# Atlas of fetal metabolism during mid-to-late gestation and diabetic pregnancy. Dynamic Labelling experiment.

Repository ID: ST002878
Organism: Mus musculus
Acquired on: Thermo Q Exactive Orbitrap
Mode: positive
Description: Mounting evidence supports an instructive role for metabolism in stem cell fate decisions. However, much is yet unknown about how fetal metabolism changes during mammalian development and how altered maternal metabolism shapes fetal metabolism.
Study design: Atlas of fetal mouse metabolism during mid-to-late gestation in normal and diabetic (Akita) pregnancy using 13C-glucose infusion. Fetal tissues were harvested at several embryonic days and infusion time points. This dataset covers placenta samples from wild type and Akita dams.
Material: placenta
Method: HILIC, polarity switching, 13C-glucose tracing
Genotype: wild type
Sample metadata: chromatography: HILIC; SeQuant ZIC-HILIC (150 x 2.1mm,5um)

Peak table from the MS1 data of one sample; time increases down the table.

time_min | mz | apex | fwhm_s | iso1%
5.53 | 179.048 | 1.6e4 | 24 | -
5.53 | 103.051 | 1.4e4 | 13 | -
5.53 | 172.152 | 1.2e4 | 40 | -
5.53 | 369.022 | 1.1e4 | 43 | -
5.53 | 73.078 | 1.0e4 | 13 | -
5.53 | 164.074 | 1.0e4 | 13 | -
5.53 | 188.054 | 9.6e3 | 33 | -
5.53 | 314.146 | 9.1e3 | 30 | -
5.53 | 808.142 | 9.1e3 | 30 | -
5.53 | 247.128 | 9.0e3 | 40 | -
5.53 | 445.137 | 8.6e3 | 30 | -
5.53 | 217.081 | 8.4e3 | 33 | -
5.53 | 184.133 | 8.3e3 | 40 | -
5.53 | 154.134 | 7.7e3 | 20 | -
5.53 | 167.069 | 7.6e3 | 13 | -
5.53 | 199.069 | 6.9e3 | 13 | -
5.53 | 222.112 | 6.4e3 | 23 | -
5.53 | 332.144 | 5.8e3 | 24 | -
5.59 | 95.061 | 6.7e4 | 52 | -
5.59 | 262.090 | 2.8e4 | 20 | -
5.59 | 283.164 | 1.5e4 | 33 | -
5.59 | 259.128 | 1.1e4 | 20 | -
5.59 | 290.268 | 1.0e4 | 43 | -
5.59 | 139.112 | 9.4e3 | 27 | -
5.59 | 173.117 | 8.4e3 | 33 | -
5.59 | 193.158 | 6.0e3 | 30 | -
5.65 | 218.113 | 3.4e4 | 26 | -
5.65 | 237.143 | 2.2e4 | 27 | -
5.65 | 170.117 | 2.0e4 | 46 | -
5.65 | 106.087 | 1.6e4 | 46 | -
5.65 | 229.129 | 1.5e4 | 20 | -
5.65 | 163.133 | 1.4e4 | 43 | -
5.65 | 107.071 | 1.3e4 | 46 | -
5.65 | 145.097 | 1.1e4 | 14 | -
5.65 | 400.114 | 8.5e3 | 20 | -
5.65 | 382.876 | 7.5e3 | 33 | -
5.65 | 200.103 | 6.7e3 | 20 | -
5.65 | 241.106 | 6.5e3 | 17 | -
5.70 | 327.157 | 9.3e4 | 23 | -
5.70 | 206.102 | 7.9e4 | 27 | 15
5.70 | 227.122 | 2.8e4 | 27 | -
5.70 | 177.087 | 1.7e4 | 30 | -
5.70 | 435.207 | 1.6e4 | 33 | -
5.70 | 104.107 | 1.1e4 | 43 | -
5.76 | 252.114 | 4.0e4 | 27 | -
5.76 | 378.131 | 3.1e4 | 37 | -
5.76 | 256.048 | 2.2e4 | 16 | -
5.76 | 243.133 | 1.6e4 | 27 | -
5.76 | 240.095 | 1.6e4 | 23 | -
5.76 | 199.169 | 1.5e4 | 43 | -
5.76 | 117.066 | 9.6e3 | 40 | -
5.81 | 116.077 | 6.6e4 | 20 | -
5.81 | 90.092 | 6.5e4 | 59 | -
5.81 | 322.054 | 5.6e4 | 20 | -
5.81 | 126.103 | 2.9e4 | 16 | -
5.81 | 188.091 | 2.4e4 | 23 | -
5.81 | 125.071 | 1.9e4 | 37 | -
5.81 | 248.124 | 1.5e4 | 16 | -
5.81 | 111.117 | 1.4e4 | 43 | -
5.86 | 116.084 | 5.6e4 | 20 | -
5.86 | 176.091 | 4.6e4 | 16 | -
5.86 | 116.079 | 3.7e4 | 16 | -
5.92 | 134.081 | 5.7e4 | 13 | -
5.92 | 116.096 | 3.6e4 | 16 | -
5.97 | 88.076 | 8.8e4 | 68 | -
6.18 | 350.100 | 8.4e4 | 27 | -
6.42 | 365.206 | 5.8e4 | 44 | -
6.42 | 383.217 | 5.7e4 | 35 | -
6.42 | 98.984 | 5.2e4 | 15 | -
6.47 | 193.094 | 8.8e4 | 16 | -
6.47 | 192.123 | 7.3e4 | 13 | -
6.47 | 302.070 | 7.2e4 | 10 | -
6.47 | 204.086 | 6.3e4 | 26 | -
6.47 | 276.144 | 5.8e4 | 10 | -
6.47 | 137.046 | 5.0e4 | 13 | -
6.47 | 80.948 | 4.9e4 | 13 | -
6.47 | 152.047 | 4.6e4 | 32 | -
6.47 | 309.041 | 4.2e4 | 13 | -
6.47 | 194.117 | 3.9e4 | 32 | -
6.47 | 156.102 | 3.9e4 | 13 | -
6.47 | 190.107 | 3.8e4 | 32 | -
6.47 | 344.090 | 3.4e4 | 13 | -
6.47 | 131.081 | 2.7e4 | 13 | -
6.47 | 128.071 | 2.7e4 | 29 | -
6.47 | 130.086 | 2.5e4 | 32 | -
6.47 | 400.243 | 2.0e4 | 32 | -
6.53 | 211.088 | 9.0e4 | 13 | -
6.53 | 127.050 | 8.3e4 | 16 | -
6.53 | 264.107 | 8.2e4 | 26 | -
6.53 | 204.098 | 5.2e4 | 20 | -
6.53 | 170.096 | 3.1e4 | 35 | -
6.53 | 136.062 | 2.3e4 | 29 | -
6.53 | 275.134 | 2.2e4 | 16 | -
6.53 | 280.138 | 2.1e4 | 17 | -
6.53 | 125.107 | 2.0e4 | 26 | -
6.53 | 158.117 | 1.9e4 | 23 | -
6.53 | 170.117 | 1.5e4 | 26 | -
6.53 | 72.081 | 1.4e4 | 26 | -
6.53 | 119.084 | 9.9e3 | 13 | -
6.59 | 88.076 | 9.9e4 | 29 | -
6.59 | 233.063 | 8.9e4 | 13 | -
6.59 | 112.109 | 2.2e4 | 19 | -
6.59 | 123.055 | 1.9e4 | 23 | -
6.59 | 183.043 | 1.7e4 | 20 | -
6.59 | 143.081 | 1.6e4 | 23 | -
6.59 | 117.066 | 1.6e4 | 23 | -
6.59 | 99.056 | 1.2e4 | 26 | -
6.64 | 406.131 | 9.8e4 | 20 | 15
6.64 | 322.106 | 4.8e4 | 16 | -
6.64 | 163.133 | 1.6e4 | 23 | -
6.64 | 201.015 | 1.5e4 | 13 | -
6.64 | 279.047 | 1.3e4 | 13 | -
6.64 | 116.144 | 1.3e4 | 17 | -
6.64 | 123.117 | 1.2e4 | 26 | -
6.64 | 217.081 | 1.1e4 | 16 | -
6.64 | 107.086 | 1.0e4 | 26 | -
6.64 | 382.121 | 9.5e3 | 13 | -
6.69 | 244.048 | 8.7e4 | 13 | -
6.69 | 349.117 | 7.5e4 | 22 | -
6.69 | 286.139 | 7.0e4 | 20 | -
6.69 | 277.099 | 6.4e4 | 16 | -
6.69 | 164.029 | 6.4e4 | 13 | -
6.69 | 134.072 | 5.5e4 | 13 | -
6.69 | 266.030 | 5.4e4 | 13 | -
6.69 | 223.081 | 4.4e4 | 29 | -
6.69 | 219.097 | 4.3e4 | 19 | -
6.69 | 222.106 | 3.1e4 | 16 | -
6.69 | 320.073 | 2.9e4 | 13 | -
6.69 | 135.075 | 2.3e4 | 20 | -
6.69 | 174.112 | 2.2e4 | 16 | -
6.69 | 146.980 | 2.1e4 | 19 | -
6.69 | 366.138 | 2.0e4 | 23 | -
6.69 | 565.163 | 2.0e4 | 16 | -
6.69 | 105.074 | 1.7e4 | 26 | -
6.69 | 193.082 | 1.6e4 | 13 | -
6.69 | 163.079 | 1.5e4 | 23 | -
6.69 | 122.096 | 1.4e4 | 23 | -
6.69 | 223.092 | 1.4e4 | 13 | -
6.69 | 187.060 | 1.3e4 | 22 | -
6.69 | 139.112 | 1.1e4 | 26 | -
6.69 | 159.113 | 1.0e4 | 19 | -
6.75 | 120.061 | 8.2e4 | 13 | -
6.75 | 216.086 | 7.8e4 | 16 | 20
6.75 | 237.107 | 7.0e4 | 13 | -
6.75 | 285.128 | 6.2e4 | 16 | -
6.75 | 354.076 | 5.6e4 | 19 | -
6.75 | 261.137 | 4.5e4 | 16 | -
6.75 | 384.149 | 3.8e4 | 29 | -
6.75 | 315.079 | 3.7e4 | 16 | -
6.75 | 270.127 | 3.1e4 | 23 | -
6.75 | 287.134 | 3.1e4 | 16 | -
6.75 | 351.157 | 3.0e4 | 16 | -
6.75 | 246.097 | 3.0e4 | 20 | -
6.75 | 330.058 | 2.8e4 | 13 | -
6.75 | 574.093 | 2.8e4 | 13 | -
6.75 | 205.118 | 2.6e4 | 19 | -
6.75 | 125.071 | 2.6e4 | 19 | -
6.75 | 164.083 | 2.4e4 | 16 | -
6.75 | 332.074 | 2.2e4 | 16 | -
6.75 | 188.092 | 2.1e4 | 23 | -
6.75 | 436.068 | 2.0e4 | 13 | -
6.75 | 98.060 | 1.9e4 | 19 | -
6.75 | 198.043 | 1.9e4 | 16 | -
6.75 | 195.087 | 1.8e4 | 19 | -
6.75 | 227.102 | 1.8e4 | 23 | -
6.75 | 257.149 | 1.7e4 | 23 | -
6.75 | 116.107 | 1.5e4 | 26 | -
6.75 | 265.111 | 1.4e4 | 20 | -
6.75 | 111.117 | 1.3e4 | 22 | -
6.75 | 110.060 | 1.3e4 | 16 | -
6.75 | 384.220 | 8.9e3 | 13 | -
6.81 | 663.181 | 8.3e4 | 13 | -
6.81 | 121.028 | 7.3e4 | 16 | -
6.81 | 124.087 | 6.5e4 | 35 | -
6.81 | 174.076 | 6.3e4 | 13 | -
6.81 | 401.213 | 6.3e4 | 22 | -
6.81 | 197.044 | 5.8e4 | 16 | -
6.81 | 167.034 | 5.6e4 | 13 | -
6.81 | 121.063 | 4.8e4 | 13 | -
6.81 | 232.081 | 4.0e4 | 16 | -
6.81 | 215.055 | 3.9e4 | 13 | -
6.81 | 146.081 | 3.8e4 | 19 | -
6.81 | 214.071 | 3.7e4 | 13 | -
6.81 | 250.091 | 3.7e4 | 16 | -
6.81 | 173.092 | 3.6e4 | 16 | -
6.81 | 151.039 | 3.2e4 | 13 | -
6.81 | 196.060 | 2.5e4 | 19 | -
6.81 | 179.033 | 2.3e4 | 13 | -
6.81 | 245.113 | 2.1e4 | 26 | -
6.81 | 423.182 | 2.0e4 | 22 | -
6.81 | 123.044 | 1.8e4 | 23 | -
6.81 | 170.081 | 1.6e4 | 16 | -
6.81 | 272.124 | 1.4e4 | 26 | -
6.81 | 150.026 | 1.3e4 | 26 | -
6.81 | 298.096 | 1.3e4 | 26 | -
6.81 | 98.097 | 1.2e4 | 26 | -
6.81 | 226.180 | 7.9e3 | 22 | -
6.86 | 219.047 | 8.6e4 | 13 | -
6.86 | 252.144 | 7.0e4 | 19 | -
6.86 | 144.982 | 4.8e4 | 29 | -
6.86 | 176.092 | 4.3e4 | 13 | -
6.86 | 212.080 | 3.6e4 | 19 | -
6.86 | 161.092 | 2.9e4 | 13 | -
6.86 | 141.113 | 1.9e4 | 26 | -
6.91 | 247.139 | 9.2e4 | 19 | -
6.91 | 112.087 | 8.9e4 | 28 | -
6.91 | 219.134 | 8.9e4 | 15 | -
6.91 | 174.087 | 7.1e4 | 16 | -
6.91 | 294.117 | 6.1e4 | 13 | -
6.91 | 83.061 | 5.2e4 | 15 | -
6.91 | 338.181 | 5.1e4 | 12 | -
6.91 | 102.128 | 4.8e4 | 16 | -
6.91 | 307.025 | 4.2e4 | 13 | -
6.91 | 209.072 | 2.6e4 | 13 | -
6.96 | 156.069 | 8.9e4 | 12 | -
6.96 | 324.149 | 8.0e4 | 12 | -
6.96 | 469.197 | 7.4e4 | 31 | -
6.96 | 111.055 | 6.9e4 | 27 | -
7.01 | 114.055 | 9.2e4 | 15 | -
7.01 | 106.086 | 7.8e4 | 15 | -
7.01 | 158.154 | 5.7e4 | 28 | -
7.01 | 231.144 | 4.7e4 | 12 | -
7.01 | 273.018 | 4.6e4 | 28 | -
7.06 | 523.046 | 8.8e4 | 28 | -
7.11 | 86.096 | 9.8e4 | 12 | -
7.11 | 452.178 | 7.3e4 | 21 | -
7.11 | 445.161 | 6.4e4 | 21 | -
7.11 | 132.198 | 6.4e4 | 18 | -
7.11 | 98.982 | 4.6e4 | 31 | -
7.16 | 240.099 | 5.8e4 | 15 | -
7.16 | 71.072 | 5.5e4 | 21 | -
7.16 | 487.197 | 4.6e4 | 18 | -
7.16 | 98.985 | 4.0e4 | 15 | -
7.21 | 72.056 | 9.7e4 | 18 | -
7.21 | 666.129 | 6.8e4 | 16 | -
7.21 | 231.093 | 6.3e4 | 15 | -
7.21 | 940.983 | 5.5e4 | 44 | -
7.26 | 127.033 | 9.8e4 | 22 | -
7.26 | 90.092 | 5.8e4 | 1114 | -
7.32 | 217.129 | 9.8e4 | 19 | -
7.32 | 398.032 | 6.4e4 | 28 | -
7.32 | 441.182 | 4.7e4 | 10 | -
7.32 | 83.061 | 2.6e4 | 106 | -
7.37 | 131.047 | 7.3e4 | 13 | -
7.37 | 92.017 | 6.7e4 | 19 | -
7.37 | 367.149 | 5.7e4 | 19 | -
7.43 | 370.051 | 8.4e4 | 10 | -
7.43 | 169.058 | 7.8e4 | 16 | -
7.43 | 378.115 | 7.3e4 | 25 | -
7.43 | 351.079 | 3.9e4 | 22 | -
7.43 | 155.042 | 3.2e4 | 19 | -
7.43 | 97.028 | 3.1e4 | 26 | -
7.43 | 177.123 | 2.3e4 | 13 | -
7.43 | 384.135 | 2.1e4 | 25 | -
7.43 | 161.092 | 1.9e4 | 16 | -
7.48 | 170.057 | 9.5e4 | 34 | -
7.48 | 524.056 | 8.0e4 | 25 | -
7.48 | 686.096 | 6.7e4 | 9 | -
7.48 | 428.036 | 6.5e4 | 25 | -
7.48 | 358.163 | 5.2e4 | 13 | -
7.48 | 152.047 | 3.6e4 | 16 | -
7.48 | 312.138 | 2.7e4 | 13 | -
7.48 | 112.039 | 2.6e4 | 26 | -
7.48 | 128.082 | 2.6e4 | 12 | -
7.48 | 190.107 | 2.4e4 | 113 | -
7.48 | 669.132 | 1.7e4 | 19 | -
7.48 | 112.076 | 9.5e3 | 16 | -
7.53 | 278.124 | 9.9e4 | 16 | -
7.53 | 951.181 | 5.9e4 | 19 | 55
7.53 | 127.086 | 4.1e4 | 22 | -
7.53 | 957.200 | 2.8e4 | 19 | -
7.53 | 973.161 | 1.8e4 | 19 | -
7.53 | 301.133 | 1.3e4 | 25 | -
7.53 | 312.062 | 1.2e4 | 22 | -
7.53 | 97.029 | 1.1e4 | 16 | -
7.53 | 124.052 | 1.1e4 | 19 | -
7.58 | 170.039 | 8.6e4 | 28 | -
7.58 | 293.091 | 7.8e4 | 16 | -
7.58 | 458.160 | 7.5e4 | 13 | -
7.58 | 102.128 | 5.8e4 | 16 | -
7.58 | 673.190 | 5.3e4 | 13 | 33
7.58 | 295.113 | 5.3e4 | 25 | -
7.58 | 296.090 | 4.5e4 | 10 | -
7.58 | 220.081 | 4.4e4 | 35 | -
7.58 | 197.044 | 4.2e4 | 16 | -
7.58 | 121.028 | 4.1e4 | 13 | -
7.58 | 116.034 | 4.0e4 | 26 | -
7.58 | 941.083 | 3.4e4 | 32 | -
7.58 | 232.081 | 3.3e4 | 32 | -
7.58 | 258.074 | 3.0e4 | 26 | -
7.58 | 597.122 | 3.0e4 | 13 | -
7.58 | 215.055 | 2.7e4 | 16 | -
7.58 | 212.080 | 2.6e4 | 16 | -
7.58 | 167.034 | 2.6e4 | 16 | -
7.58 | 163.061 | 2.2e4 | 13 | -
7.58 | 225.123 | 2.0e4 | 19 | -
7.58 | 154.049 | 1.7e4 | 25 | -
7.58 | 499.160 | 1.7e4 | 25 | -
7.58 | 296.098 | 1.6e4 | 19 | -
7.58 | 855.439 | 1.6e4 | 28 | -
7.58 | 151.039 | 1.4e4 | 19 | -
7.58 | 279.158 | 1.3e4 | 16 | -
7.58 | 127.039 | 1.3e4 | 16 | -
7.58 | 259.092 | 1.2e4 | 19 | -
7.63 | 238.092 | 6.2e4 | 25 | -
7.63 | 330.094 | 5.0e4 | 29 | -
7.63 | 222.107 | 4.9e4 | 10 | -
7.63 | 202.071 | 4.0e4 | 38 | -
7.63 | 246.181 | 3.7e4 | 19 | -
7.63 | 316.075 | 3.6e4 | 28 | -
7.63 | 344.065 | 3.4e4 | 22 | -
7.63 | 178.122 | 3.2e4 | 29 | -
7.63 | 273.073 | 2.8e4 | 25 | -
7.63 | 180.086 | 2.6e4 | 29 | -
7.63 | 126.091 | 2.6e4 | 22 | -
7.63 | 387.152 | 2.4e4 | 16 | -
7.63 | 315.157 | 1.7e4 | 13 | -
7.63 | 248.112 | 1.4e4 | 25 | -
7.63 | 380.118 | 1.4e4 | 22 | -
7.63 | 338.155 | 1.4e4 | 16 | -
7.63 | 118.050 | 1.3e4 | 22 | -
7.63 | 234.185 | 1.1e4 | 29 | -
7.63 | 123.080 | 1.0e4 | 28 | -
7.63 | 127.112 | 9.1e3 | 16 | -
7.69 | 212.084 | 9.3e4 | 60 | -
7.69 | 212.086 | 8.7e4 | 28 | -
7.69 | 172.060 | 8.7e4 | 16 | -
7.69 | 179.048 | 8.5e4 | 16 | -
7.69 | 88.076 | 8.2e4 | 82 | -
7.69 | 212.105 | 6.5e4 | 32 | -
7.69 | 76.040 | 6.1e4 | 10 | -
7.69 | 151.070 | 5.6e4 | 10 | -
7.69 | 268.102 | 5.4e4 | 16 | -
7.69 | 323.144 | 4.2e4 | 25 | -
7.69 | 637.134 | 4.0e4 | 13 | -
7.69 | 272.171 | 3.3e4 | 19 | -
7.69 | 276.118 | 3.1e4 | 10 | -
7.69 | 519.177 | 3.0e4 | 19 | -
7.69 | 128.071 | 2.6e4 | 63 | -
7.69 | 288.119 | 2.5e4 | 19 | -
7.69 | 233.059 | 2.2e4 | 16 | -
7.69 | 360.104 | 2.2e4 | 22 | -
7.69 | 112.108 | 2.1e4 | 25 | -
7.69 | 244.165 | 1.9e4 | 28 | -
7.69 | 161.128 | 1.8e4 | 16 | -
7.69 | 257.149 | 1.4e4 | 29 | -
7.69 | 226.101 | 1.2e4 | 22 | -
7.69 | 240.142 | 1.1e4 | 22 | -
7.74 | 101.060 | 9.8e4 | 19 | -
7.74 | 148.066 | 8.2e4 | 25 | -
7.74 | 266.123 | 6.7e4 | 22 | -
7.74 | 159.113 | 6.7e4 | 16 | -
7.74 | 330.072 | 6.4e4 | 28 | -
7.74 | 204.134 | 4.6e4 | 13 | -
7.74 | 175.071 | 4.1e4 | 13 | -
7.74 | 245.113 | 4.0e4 | 26 | -
7.74 | 326.237 | 3.8e4 | 16 | -
7.74 | 427.150 | 3.6e4 | 22 | -
7.74 | 150.075 | 2.6e4 | 13 | -
7.74 | 269.114 | 2.3e4 | 26 | -
7.74 | 673.350 | 1.9e4 | 13 | -
7.74 | 145.061 | 1.6e4 | 16 | -
7.74 | 113.109 | 1.5e4 | 25 | -
7.74 | 231.134 | 1.3e4 | 22 | -
7.74 | 220.133 | 1.2e4 | 25 | -
7.74 | 79.023 | 1.0e4 | 22 | -
7.74 | 215.102 | 9.5e3 | 22 | -
7.79 | 149.057 | 8.9e4 | 13 | -
7.79 | 471.103 | 8.3e4 | 25 | -
7.79 | 152.074 | 7.6e4 | 16 | -
7.79 | 568.183 | 7.3e4 | 47 | 21
7.79 | 364.063 | 7.1e4 | 28 | -
7.79 | 310.112 | 6.2e4 | 13 | -
7.79 | 85.029 | 4.9e4 | 47 | -
7.79 | 460.192 | 4.7e4 | 22 | -
7.79 | 363.136 | 4.2e4 | 16 | -
7.79 | 227.113 | 4.0e4 | 22 | -
7.79 | 361.182 | 3.3e4 | 16 | -
7.79 | 249.144 | 3.2e4 | 13 | -
7.79 | 252.107 | 3.0e4 | 28 | -
7.79 | 448.120 | 2.9e4 | 22 | -
7.79 | 541.162 | 2.7e4 | 16 | -
7.79 | 190.025 | 2.4e4 | 13 | -
7.79 | 87.079 | 2.3e4 | 13 | -
7.79 | 226.037 | 2.2e4 | 19 | -
7.79 | 86.072 | 1.6e4 | 13 | -
7.79 | 323.180 | 1.5e4 | 13 | -
7.79 | 370.071 | 1.4e4 | 16 | -
7.79 | 559.176 | 1.3e4 | 25 | -
7.79 | 320.036 | 1.3e4 | 16 | -
7.79 | 227.102 | 1.0e4 | 22 | -
7.85 | 441.147 | 4.7e4 | 16 | -
7.85 | 135.022 | 4.1e4 | 16 | -
7.85 | 349.092 | 4.0e4 | 28 | -
7.85 | 203.113 | 3.8e4 | 16 | -
7.85 | 198.089 | 2.3e4 | 25 | -
7.85 | 190.014 | 1.4e4 | 25 | -
7.85 | 196.060 | 1.4e4 | 19 | -
7.85 | 153.045 | 1.4e4 | 13 | -
7.85 | 122.081 | 1.1e4 | 28 | -
